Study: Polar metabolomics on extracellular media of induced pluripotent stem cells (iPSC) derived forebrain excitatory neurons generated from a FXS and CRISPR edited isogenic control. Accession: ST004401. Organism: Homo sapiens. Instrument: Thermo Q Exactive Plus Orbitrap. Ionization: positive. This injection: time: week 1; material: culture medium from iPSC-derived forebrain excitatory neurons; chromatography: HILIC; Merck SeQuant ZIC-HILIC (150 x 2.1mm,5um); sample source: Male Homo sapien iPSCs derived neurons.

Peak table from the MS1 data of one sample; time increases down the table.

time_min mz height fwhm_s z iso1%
11.76 156.150 2.2e4 66 - -
11.76 170.129 2.2e4 28 - -
11.76 107.049 2.2e4 16 - -
11.76 239.932 2.0e4 13 - -
11.76 195.113 1.9e4 13 - -
11.76 130.933 1.7e4 15 - -
11.78 218.955 2.4e4 28 - -
11.78 373.321 2.2e4 17 - -
11.78 185.128 2.2e4 13 - -
11.78 195.138 2.0e4 13 - -
11.78 183.168 1.9e4 9 - -
11.81 96.958 9.2e4 79 - -
11.81 181.031 8.5e4 80 - -
11.81 164.930 5.6e4 68 - -
11.81 212.033 3.7e4 76 - -
11.81 100.025 3.6e4 99 - -
11.81 229.235 2.0e4 13 - -
11.81 684.203 1.8e4 10 - -
11.81 212.164 1.8e4 7 - -
11.83 160.133 2.1e4 12 - -
11.83 98.985 1.8e4 7 - -
11.86 124.041 1.9e5 12 - -
11.86 203.956 4.3e4 79 - -
11.86 219.989 3.7e4 73 - -
11.86 223.954 3.1e4 74 - -
11.86 200.201 2.4e4 10 - -
11.86 147.065 2.3e4 66 - -
11.86 242.175 2.2e4 22 - -
11.86 188.107 2.2e4 15 - -
11.86 117.960 1.9e4 9 - -
11.88 104.071 3.5e5 7 - -
11.88 127.087 1.7e5 77 - -
11.88 162.929 9.0e4 76 - -
11.88 236.897 4.1e4 71 - -
11.88 212.087 3.4e4 15 - -
11.88 199.041 2.7e4 74 - -
11.88 198.007 2.6e4 44 - -
11.88 316.188 2.5e4 9 - -
11.88 123.007 2.4e4 52 - -
11.88 253.965 2.3e4 33 - -
11.88 184.133 1.8e4 9 - -
11.90 235.080 3.1e4 17 - -
11.90 173.992 3.0e4 23 - -
11.90 135.077 2.9e4 111 - -
11.90 222.920 2.6e4 19 - -
11.90 398.265 2.3e4 42 - -
11.90 284.927 2.2e4 17 - -
11.90 179.118 1.8e4 22 - -
11.93 202.922 1.4e5 76 - -
11.93 120.972 1.0e5 79 - -
11.93 201.160 3.4e4 138 - -
11.93 274.910 2.3e4 35 - -
11.93 238.143 2.3e4 13 - -
11.95 70.066 2.2e5 68 - -
11.95 136.950 1.0e5 77 - -
11.95 118.090 8.1e4 44 - -
11.95 212.105 3.4e4 20 - -
11.95 126.103 3.0e4 44 - -
11.95 300.905 2.3e4 23 - -
11.95 153.066 2.2e4 44 - -
11.95 220.925 2.0e4 22 - -
11.95 228.196 1.7e4 12 - -
11.98 118.082 8.3e4 55 - -
11.98 124.004 2.8e4 70 - -
11.98 83.050 2.5e4 25 - -
11.98 292.908 2.5e4 19 - -
11.98 178.963 2.5e4 32 - -
11.98 186.912 2.2e4 30 - -
11.98 196.133 2.1e4 15 - -
11.98 130.098 2.1e4 9 - -
11.98 103.131 1.9e4 13 - -
12.00 141.051 2.8e5 154 - -
12.00 113.060 2.1e4 32 - -
12.00 169.072 1.9e4 10 - -
12.00 197.972 1.7e4 16 - -
12.00 164.082 1.6e4 6 - -
12.03 141.102 4.2e4 148 - -
12.03 168.946 3.1e4 65 - -
12.03 142.098 2.3e4 12 - -
12.03 358.233 2.3e4 35 - -
12.03 170.129 2.1e4 16 - -
12.03 185.128 2.0e4 12 - -
12.05 195.974 9.7e4 77 - -
12.05 228.123 2.7e4 16 - -
12.05 170.925 2.6e4 36 - -
12.05 257.148 2.3e4 13 - -
12.05 136.112 2.3e4 9 - -
12.05 189.123 1.8e4 25 - -
12.07 186.944 1.6e5 73 - -
12.07 260.912 4.8e4 68 - -
12.07 266.115 3.9e4 13 - -
12.07 188.941 3.0e4 67 - -
12.07 166.975 2.8e4 26 - -
12.07 107.049 2.2e4 13 - -
12.07 200.165 2.2e4 12 - -
12.10 122.006 1.6e5 80 - -
12.10 172.146 3.1e4 55 - -
12.10 179.118 1.9e4 9 - -
12.10 198.001 1.9e4 26 - -
12.10 182.081 1.8e4 16 - -
12.10 130.032 1.8e4 12 - -
12.12 155.982 9.0e4 80 - -
12.12 201.973 3.6e4 74 - -
12.12 143.011 2.7e4 45 - -
12.12 283.165 2.6e4 51 - -
12.12 173.992 2.4e4 22 - -
12.12 85.051 1.9e4 10 - -
12.12 150.103 1.8e4 6 - -
12.12 84.012 1.6e4 9 - -
12.15 226.936 5.6e4 73 - -
12.15 231.983 3.2e4 19 - -
12.15 206.025 3.2e4 33 - -
12.15 103.055 2.1e4 16 - -
12.17 220.919 6.1e4 74 - -
12.17 234.918 4.4e4 74 - -
12.17 244.934 2.8e4 15 - -
12.19 104.071 3.8e5 12 - -
12.19 146.165 9.8e4 199 - -
12.19 212.084 4.2e4 29 - -
12.19 218.955 3.0e4 25 - -
12.19 340.267 2.7e4 32 - -
12.19 221.023 2.7e4 23 - -
12.19 188.129 2.5e4 30 - -
12.19 316.188 2.2e4 25 - -
12.19 96.056 1.9e4 17 - -
12.19 160.965 1.9e4 20 - -
12.19 98.985 1.8e4 13 - -
12.22 232.040 3.6e4 51 - -
12.22 106.053 2.8e4 55 - -
12.22 203.184 2.6e4 32 - -
12.22 222.920 2.0e4 15 - -
12.24 74.091 3.5e4 75 - -
12.24 187.108 2.3e4 19 - -
12.24 179.997 2.2e4 23 - -
12.24 163.033 2.1e4 13 - -
12.24 160.133 1.9e4 9 - -
12.27 197.008 1.1e5 79 - -
12.27 154.948 3.6e4 61 - -
12.27 429.278 2.6e4 26 - -
12.27 160.116 2.6e4 35 - -
12.27 196.133 2.4e4 20 - -
12.27 684.202 2.0e4 25 - -
12.27 582.273 1.7e4 15 - -
12.27 209.165 1.7e4 13 - -
12.29 118.099 4.0e4 41 - -
12.29 128.144 2.9e4 95 - -
12.29 118.073 2.6e4 28 - -
12.29 71.069 2.3e4 20 - -
12.29 149.014 2.1e4 15 - -
12.32 142.098 2.4e4 7 - -
12.32 203.107 2.3e4 20 - -
12.32 183.168 2.1e4 19 - -
12.32 137.107 2.1e4 13 - -
12.34 238.180 2.8e4 12 - -
12.34 238.144 2.6e4 9 - -
12.34 81.070 2.5e4 32 - -
12.34 304.937 2.2e4 32 - -
12.36 104.071 3.5e5 9 - -
12.36 124.112 3.7e4 184 - -
12.36 211.952 3.0e4 68 - -
12.36 257.148 2.5e4 17 - -
12.36 324.217 2.3e4 54 - -
12.39 212.106 3.9e4 28 - -
12.39 373.322 2.3e4 25 - -
12.39 108.056 1.9e4 19 - -
12.44 83.061 2.6e5 10 - -
12.44 158.137 2.3e4 15 - -
12.44 153.066 2.2e4 14 - -
12.44 84.056 2.1e4 13 - -
12.44 164.082 1.8e4 15 - -
12.44 139.098 1.8e4 14 - -
12.49 273.142 1.0e5 19 - -
12.49 252.157 4.9e4 16 - -
12.49 331.016 3.1e4 35 - -
12.49 156.981 2.6e4 7 - -
12.49 176.092 1.7e4 25 - -
12.51 225.052 1.2e5 33 - -
12.51 203.223 1.1e5 173 - -
12.51 212.105 6.7e4 19 - -
12.51 315.039 4.1e4 16 - -
12.51 213.123 2.4e4 22 - -
12.51 74.118 2.4e4 36 - -
12.51 148.087 2.1e4 6 - -
12.53 234.133 2.6e5 20 - -
12.53 216.123 5.1e4 30 - -
12.53 140.997 3.3e4 46 - -
12.53 159.100 3.0e4 87 - -
12.53 267.065 2.9e4 30 - -
12.53 156.150 2.4e4 29 - -
12.53 134.081 2.4e4 51 - -
12.53 289.041 2.3e4 10 - -
12.56 198.112 1.9e5 25 1 16
12.56 291.024 4.6e4 38 - -
12.56 402.164 3.5e4 17 - -
12.56 155.081 3.3e4 250 - -
12.56 183.113 2.2e4 17 - -
12.58 266.079 7.7e4 29 - -
12.58 82.066 5.5e4 26 - -
12.58 393.139 4.9e4 26 - -
12.58 399.157 3.4e4 22 - -
12.58 179.118 3.2e4 7 - -
12.58 113.060 3.2e4 33 - -
12.58 268.099 3.0e4 25 - -
12.58 251.200 2.1e4 7 - -
12.61 215.139 1.9e5 17 - -
12.61 253.164 1.0e5 17 - -
12.61 118.082 7.8e4 39 - -
12.61 118.083 5.9e4 16 - -
12.61 147.106 5.8e4 9 - -
12.61 283.043 4.5e4 33 - -
12.61 150.077 3.5e4 126 - -
12.61 435.146 3.3e4 13 - -
12.61 147.130 2.4e4 17 - -
12.61 459.111 2.4e4 14 - -
12.63 136.106 1.7e5 20 - -
12.63 267.113 1.2e5 26 - -
12.63 265.139 7.5e4 25 - -
12.63 212.084 6.9e4 45 - -
12.63 197.129 3.9e4 57 - -
12.63 340.190 3.4e4 12 - -
12.63 186.149 3.3e4 14 - -
12.63 413.164 3.1e4 14 - -
12.63 173.129 3.1e4 30 - -
12.63 527.252 3.0e4 9 - -
12.63 85.065 2.7e4 17 - -
12.63 192.102 2.4e4 17 - -
12.65 250.051 3.9e5 26 1 9
12.65 169.095 2.7e5 16 - -
12.65 210.109 2.4e5 27 1 14
12.65 209.075 2.3e5 35 - -
12.65 226.086 2.1e5 27 - -
12.65 582.273 7.7e4 27 - -
12.65 140.068 6.3e4 83 - -
12.65 477.271 5.3e4 14 - -
12.65 244.097 5.0e4 29 - -
12.65 168.102 3.2e4 35 - -
12.65 267.059 2.6e4 25 - -
12.65 74.077 2.3e4 39 - -
12.68 315.188 2.6e5 17 1 19
12.68 331.165 1.4e5 19 - -
12.68 148.110 1.3e5 16 - -
12.68 359.164 1.2e5 17 - -
12.68 89.098 1.1e5 19 - -
12.68 112.076 1.0e5 20 - -
12.68 365.105 5.8e4 22 - -
12.68 377.162 5.3e4 22 - -
12.68 505.257 5.2e4 17 1 45
12.68 215.094 5.1e4 27 - -
12.68 228.119 4.8e4 25 - -
12.68 521.234 4.5e4 13 - -
12.68 232.169 3.0e4 48 - -
12.68 445.165 3.0e4 23 - -
12.68 171.109 3.0e4 16 - -
12.68 170.081 2.8e4 10 - -
12.68 189.081 2.8e4 13 - -
12.68 105.070 2.4e4 39 - -
12.68 149.013 2.4e4 9 - -
12.68 148.113 2.4e4 10 - -
12.68 242.175 2.2e4 40 - -
12.70 153.133 2.7e5 19 - -
12.70 337.169 1.8e5 19 1 21
12.70 124.042 1.4e5 16 - -
12.70 147.107 8.6e4 17 - -
12.70 212.087 6.3e4 22 - -
12.70 147.121 4.7e4 13 - -
12.70 499.253 4.1e4 13 - -
12.70 244.059 3.7e4 27 - -
12.70 147.055 3.3e4 12 - -
12.70 117.139 2.5e4 17 - -
12.73 137.071 1.5e5 27 - -
12.73 353.147 1.1e5 19 - -
12.73 101.108 9.6e4 30 - -
12.73 423.183 8.6e4 19 - -
12.73 182.085 7.4e4 20 - -
12.73 131.082 3.5e4 52 - -
12.73 149.120 3.3e4 12 - -
12.73 232.040 3.1e4 27 - -
12.73 227.089 2.1e4 13 - -
12.75 600.283 8.2e4 25 - -
12.75 216.066 3.9e4 30 - -
12.75 196.080 2.6e4 14 - -
12.75 108.056 2.2e4 14 - -
12.75 167.090 2.2e4 17 - -
12.77 263.146 1.9e5 35 - -
12.77 211.072 4.2e4 30 - -
12.77 160.097 2.9e4 78 - -
12.77 97.085 2.4e4 13 - -
12.77 203.107 2.3e4 13 - -
12.80 284.077 6.1e4 32 - -
12.80 201.160 3.4e4 209 - -
12.80 210.076 3.2e4 27 - -
12.80 128.144 3.1e4 40 - -
12.80 315.039 3.0e4 17 - -
12.80 198.124 2.4e4 10 - -
12.80 191.114 2.2e4 12 - -
12.82 249.067 1.1e5 35 - -
12.82 231.069 1.1e5 33 - -
12.82 235.913 5.8e4 64 - -
12.82 74.103 4.9e4 7 - -
12.82 265.045 4.2e4 33 - -
12.82 115.050 3.2e4 46 - -
12.82 358.233 2.6e4 9 - -
12.85 156.042 1.2e5 109 - -
12.85 120.091 5.4e4 77 - -
12.85 120.056 2.6e4 12 - -
12.85 240.170 2.1e4 10 - -
12.85 134.081 1.9e4 13 - -
12.87 129.074 3.1e4 23 - -
12.87 71.069 2.3e4 25 - -
12.89 99.092 8.9e4 38 - -
12.92 97.992 3.6e5 17 - -
12.92 211.200 3.5e4 64 - -
12.92 149.013 2.7e4 19 - -
12.92 204.066 2.2e4 12 - -
12.92 98.985 2.2e4 17 - -
12.92 170.129 2.0e4 14 - -
12.94 165.102 3.2e4 23 - -
12.94 226.936 3.1e4 22 - -
12.94 232.169 2.2e4 17 - -
12.97 128.071 4.3e5 38 - -
12.97 220.919 3.4e4 14 - -
12.97 167.093 2.5e4 9 - -
12.97 170.081 2.5e4 6 - -
12.97 212.033 2.3e4 20 - -
12.99 165.071 3.1e4 30 - -
12.99 219.989 2.4e4 16 - -
12.99 174.112 2.2e4 6 - -
13.02 70.066 2.6e5 7 - -
13.02 163.098 2.5e4 26 - -
13.02 153.077 2.2e4 9 - -
13.02 212.986 1.7e4 7 - -
13.04 158.137 3.9e4 26 - -
13.04 194.137 3.5e4 144 - -
13.06 83.061 2.7e5 29 - -
13.06 145.986 1.0e5 98 - -
13.06 202.108 3.2e4 30 - -
13.06 203.956 2.9e4 16 - -
13.06 103.087 2.8e4 27 - -
13.09 175.110 2.3e5 20 - -
13.09 111.056 2.3e5 94 - -
13.09 292.198 9.4e4 26 - -
13.09 147.984 4.6e4 87 - -
13.09 195.138 2.5e4 20 - -
13.11 175.140 8.7e4 7 - -
13.11 175.096 6.8e4 13 - -
13.11 175.107 6.5e4 26 - -
13.11 283.165 3.4e4 33 - -
13.11 74.090 3.0e4 27 - -
13.11 159.100 2.4e4 9 - -
13.11 118.074 2.3e4 22 - -
13.14 175.193 5.0e4 23 - -
13.14 240.113 3.2e4 25 - -
13.14 121.076 3.1e4 86 - -
13.14 286.238 2.8e4 9 - -
13.14 158.089 2.4e4 10 - -
13.16 175.111 3.3e5 25 - -
13.16 175.113 2.6e5 17 - -
13.16 179.090 1.2e5 22 - -
13.16 74.095 9.6e4 26 - -
13.16 175.098 7.4e4 16 - -
13.16 259.075 5.2e4 27 - -
13.16 393.194 4.7e4 17 - -
13.16 180.074 4.7e4 20 - -
13.16 275.040 4.1e4 27 - -
13.16 235.048 3.6e4 23 - -
13.16 259.063 3.4e4 17 - -
13.16 408.189 3.0e4 16 - -
13.16 197.129 2.7e4 10 - -
13.16 198.001 2.7e4 26 - -
13.16 183.169 2.5e4 22 - -
13.16 265.139 2.2e4 9 - -
13.18 180.136 7.3e4 23 - -
13.18 103.956 6.5e4 103 - -
13.18 211.200 5.5e4 7 - -
13.18 220.112 5.5e4 20 - -
13.18 105.954 2.8e4 16 - -
13.18 167.093 2.7e4 6 - -
13.18 356.196 2.2e4 12 - -
13.21 70.066 3.0e5 26 - -
13.21 371.212 1.3e5 16 - -
13.21 157.108 1.0e5 23 - -
13.21 114.103 7.0e4 22 - -
13.21 198.104 6.5e4 25 - -
13.21 233.915 6.3e4 56 - -
13.21 277.073 6.1e4 26 - -
13.21 392.227 5.5e4 19 - -
13.21 371.200 5.0e4 16 - -
13.21 137.107 3.1e4 36 - -
13.21 398.265 2.9e4 41 - -
13.21 129.074 2.6e4 30 - -
13.21 148.087 2.6e4 12 - -
13.21 212.165 2.6e4 14 - -
13.21 156.080 2.4e4 19 - -
13.21 224.134 2.2e4 14 - -
13.21 119.092 2.0e4 32 - -
13.23 349.230 1.2e5 16 - -
13.23 393.182 4.1e4 20 - -
13.23 311.049 4.0e4 17 - -
13.23 312.083 3.7e4 23 - -
13.23 81.070 2.8e4 36 - -
